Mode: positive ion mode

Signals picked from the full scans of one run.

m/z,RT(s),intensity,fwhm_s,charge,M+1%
167.062,52,1.1e4,4,1,10
177.065,52,4.6e3,3,-,-
202.987,52,3.8e3,3,-,-
360.036,52,7.2e3,4,-,-
296.988,52,5.4e3,3,-,-
255.134,52,3.4e3,4,-,-
428.075,52,3.3e3,2,-,-
502.333,52,3.3e3,2,-,-
394.950,52,3.2e3,4,-,-
249.152,53,9.1e3,3,-,-
444.048,53,8.8e3,2,1,16
449.091,53,7.4e3,3,1,20
532.194,53,6.8e3,2,-,-
270.064,53,5.9e3,3,-,-
367.093,53,5.7e3,2,-,-
453.171,53,5.1e3,2,-,-
386.043,53,4.1e3,3,-,-
241.156,53,3.8e3,6,-,-
304.053,53,3.2e3,2,-,-
419.169,53,1.8e4,3,1,17
272.098,53,9.8e3,3,-,-
403.191,53,6.8e3,2,1,33
466.238,53,5.3e3,3,-,-
306.085,53,4.6e3,3,-,-
414.113,53,4.3e3,3,-,-
676.134,53,3.2e3,3,-,-
482.217,53,1.8e4,3,1,22
520.161,53,6.0e3,3,1,26
441.153,53,5.5e3,3,1,24
310.056,53,4.2e3,3,-,-
373.105,53,3.4e3,4,-,-
457.116,54,1.2e4,3,1,18
421.093,54,4.5e3,3,-,-
326.131,54,4.1e3,3,2,27
568.158,54,3.9e3,3,-,-
610.184,54,3.7e3,2,1,41
416.259,54,1.2e4,3,-,-
626.151,54,4.9e3,3,-,-
447.206,54,3.9e3,3,-,-
286.030,54,4.0e3,2,-,-
301.649,54,3.7e3,2,-,-
470.180,55,1.2e4,3,1,18
344.057,55,6.4e3,5,-,-
261.028,55,6.1e3,5,-,-
170.012,55,5.7e3,3,-,-
189.008,56,7.8e3,3,-,-
236.995,56,3.2e3,4,-,-
97.992,56,8.9e3,3,-,-
128.019,56,7.4e3,3,-,-
236.070,56,7.2e3,3,-,-
375.224,56,6.0e3,3,1,19
215.098,56,4.7e3,3,-,-
360.028,56,3.9e3,4,-,-
159.969,56,3.5e3,3,-,-
260.195,56,7.6e3,4,-,-
288.204,57,8.5e3,2,-,-
491.119,57,4.4e3,7,-,-
516.190,58,1.3e4,5,1,23
268.023,58,1.0e4,3,-,-
476.200,58,6.1e3,5,-,-
443.223,58,5.7e3,4,2,66
312.128,58,4.3e3,3,-,-
538.170,58,4.1e3,4,-,-
533.165,58,3.4e3,6,-,-
358.704,58,3.4e3,4,2,66
460.221,58,3.3e3,3,1,40
331.172,58,2.1e4,5,1,25
317.115,58,2.0e4,4,-,-
488.195,58,1.8e4,5,1,19
432.452,58,1.4e4,3,-,-
601.278,58,1.2e4,5,1,26
585.300,58,1.1e4,4,1,34
342.170,58,1.1e4,4,1,17
470.690,58,1.0e4,4,-,-
448.210,58,9.8e3,4,1,20
154.084,58,8.4e3,5,-,-
323.127,58,8.2e3,6,-,-
478.173,58,6.8e3,4,2,40
438.242,58,6.4e3,5,-,-
617.250,58,5.8e3,4,1,29
457.120,58,5.4e3,5,-,-
176.065,58,5.2e3,7,-,-
586.162,58,5.0e3,6,1,25
386.677,58,3.8e3,6,-,-
570.189,58,3.7e3,3,1,38
378.681,58,3.1e3,3,-,-
310.152,58,3.1e3,2,-,-
462.197,58,2.1e4,5,2,51
623.260,58,2.0e4,4,1,24
301.644,58,1.8e4,4,-,-
200.077,58,1.4e4,7,-,-
568.153,58,1.1e4,6,1,22
303.176,58,1.1e4,5,1,26
421.095,58,1.0e4,6,-,-
447.204,58,1.0e4,4,-,-
293.154,58,1.0e4,5,2,38
383.135,58,9.3e3,6,1,26
329.123,58,7.3e3,5,-,-
341.134,58,6.6e3,7,-,-
339.095,58,6.4e3,4,1,24
770.318,58,6.2e3,5,1,32
546.721,58,6.0e3,5,2,56
436.230,58,5.4e3,4,-,-
606.100,58,4.8e3,5,-,-
518.221,58,4.6e3,6,1,30
603.309,58,4.2e3,4,1,44
639.237,58,3.8e3,3,-,-
393.652,58,3.6e3,5,2,40
364.139,59,1.8e4,6,1,16
451.212,59,1.2e4,4,2,41
607.285,59,1.0e4,4,1,27
470.684,59,9.5e3,3,1,16
285.165,59,9.4e3,4,1,26
377.676,59,8.3e3,5,2,48
500.214,59,6.7e3,5,1,32
286.026,59,6.4e3,4,-,-
454.715,59,6.2e3,5,-,-
473.193,59,5.6e3,4,2,42
369.128,59,4.6e3,6,-,-
737.192,59,4.5e3,5,1,27
366.689,59,4.2e3,4,2,34
570.181,59,3.8e3,4,1,37
620.253,59,3.8e3,5,2,53
385.664,59,1.7e4,5,2,35
234.065,59,1.4e4,10,-,-
590.134,59,7.7e3,6,1,23
463.199,59,5.1e3,3,2,41
403.105,59,4.8e3,8,-,-
538.733,59,4.8e3,5,2,65
532.160,59,4.3e3,6,-,-
465.208,59,4.0e3,4,-,-
321.139,59,3.8e3,7,-,-
253.095,59,1.5e4,4,1,12
232.026,59,6.1e3,11,-,-
472.190,59,3.4e3,4,-,-
253.092,60,1.5e4,4,1,12
233.043,60,7.9e3,6,-,-
291.050,60,4.8e3,9,-,-
360.180,61,6.9e3,8,1,22
309.044,61,3.6e3,7,-,-
275.080,61,2.0e4,9,-,-
218.088,61,3.8e3,5,-,-
314.121,61,3.8e3,7,-,-
77.038,61,1.6e4,2,-,-
273.955,61,1.5e4,2,-,-
469.180,61,1.2e4,2,-,-
300.007,61,9.5e3,8,-,-
231.907,61,9.2e3,2,-,-
170.048,61,6.0e3,2,-,-
188.058,61,5.2e3,3,-,-
115.051,61,4.0e3,2,-,-
199.187,61,3.9e3,29,-,-
385.094,62,6.5e3,8,-,-
296.114,62,5.5e3,6,-,-
318.017,62,4.1e3,5,-,-
253.092,64,1.4e4,6,-,-
230.100,64,4.2e3,3,-,-
267.059,65,3.3e3,7,-,-
314.107,65,5.6e3,4,-,-
283.024,65,3.4e3,6,-,-
224.033,65,1.4e4,3,1,11
296.093,65,1.2e4,3,1,14
103.516,65,8.3e3,4,-,-
294.955,65,7.7e3,4,-,-
215.093,65,5.1e3,6,-,-
270.040,65,4.8e3,4,-,-
242.062,65,3.9e3,3,-,-
121.527,65,3.6e3,4,-,-
460.082,65,3.5e3,2,1,21
262.969,65,3.2e3,3,-,-
374.990,65,3.2e3,3,-,-
275.073,66,1.5e4,2,-,-
291.042,66,1.3e4,3,-,-
229.012,66,9.7e3,4,-,-
112.521,66,9.0e3,4,-,-
206.024,66,8.7e3,3,-,-
195.026,66,6.7e3,4,-,-
146.027,66,5.3e3,3,-,-
183.007,66,5.0e3,4,-,-
226.976,66,3.7e3,2,-,-
309.049,66,3.5e3,3,-,-
109.040,66,3.2e3,3,-,-
189.007,66,9.0e3,3,-,-
159.027,67,4.5e3,3,-,-
151.034,67,3.4e3,7,-,-
236.995,68,3.5e3,3,-,-
215.140,68,7.4e3,2,-,-
226.068,69,6.7e3,3,-,-
177.956,70,1.6e4,52,-,-
272.933,70,3.2e3,2,-,-
151.062,70,8.0e3,4,-,-
311.122,70,6.0e3,3,1,21
173.043,70,4.6e3,4,-,-
276.143,70,6.6e3,6,-,-
241.153,71,3.4e3,8,-,-
200.127,71,5.1e3,6,1,14
220.023,71,4.6e3,4,-,-
275.077,71,2.0e4,4,-,-
251.065,71,1.4e4,5,-,-
313.033,71,3.8e3,5,-,-
